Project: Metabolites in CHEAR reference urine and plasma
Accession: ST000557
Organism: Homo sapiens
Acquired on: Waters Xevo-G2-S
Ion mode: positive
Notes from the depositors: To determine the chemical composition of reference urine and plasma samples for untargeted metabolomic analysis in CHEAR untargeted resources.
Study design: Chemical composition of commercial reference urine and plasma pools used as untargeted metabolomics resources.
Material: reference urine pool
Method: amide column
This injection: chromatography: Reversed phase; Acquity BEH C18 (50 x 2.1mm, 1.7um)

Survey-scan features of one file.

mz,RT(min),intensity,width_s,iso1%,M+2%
170.033,3.47,7.6e3,6,-,-
192.015,3.47,4.0e3,6,-,-
207.988,3.47,3.1e3,5,-,-
217.131,3.52,2.8e3,6,-,-
180.903,3.54,2.7e3,7,-,-
282.121,3.56,9.4e3,16,-,-
282.119,3.58,6.3e3,16,-,-
142.949,3.59,2.7e3,11,-,-
488.856,3.59,2.2e3,9,-,-
284.892,3.59,2.0e3,11,-,-
420.860,3.61,3.1e3,10,-,-
352.876,3.61,2.4e3,8,-,-
262.906,3.61,1.9e3,8,-,-
646.812,3.61,1.8e3,9,-,-
164.929,3.63,6.2e3,32,-,-
352.880,3.63,3.0e3,7,-,-
278.925,3.63,2.2e3,4,-,-
442.846,3.63,2.1e3,4,-,-
232.917,3.64,5.2e3,25,-,-
210.935,3.64,3.1e3,13,-,-
578.822,3.64,2.2e3,22,-,-
510.826,3.64,1.9e3,11,-,-
300.903,3.66,4.5e3,23,-,-
368.892,3.66,3.7e3,10,-,-
572.861,3.66,1.7e3,6,-,-
714.793,3.66,1.6e3,11,-,-
578.812,3.68,1.8e3,9,-,-
304.100,3.69,2.6e3,8,-,-
368.889,3.71,2.9e3,21,-,-
436.887,3.73,2.2e3,16,-,-
255.979,3.75,1.8e3,8,-,-
566.882,3.77,2.2e3,7,-,-
634.881,3.77,1.8e3,12,-,-
226.952,3.78,9.7e3,18,-,-
362.927,3.78,3.2e3,12,-,-
702.867,3.78,2.6e3,7,-,-
158.964,3.78,2.5e3,22,-,-
770.849,3.78,1.8e3,8,-,-
430.914,3.80,4.8e3,11,-,-
572.851,3.82,2.3e3,12,-,-
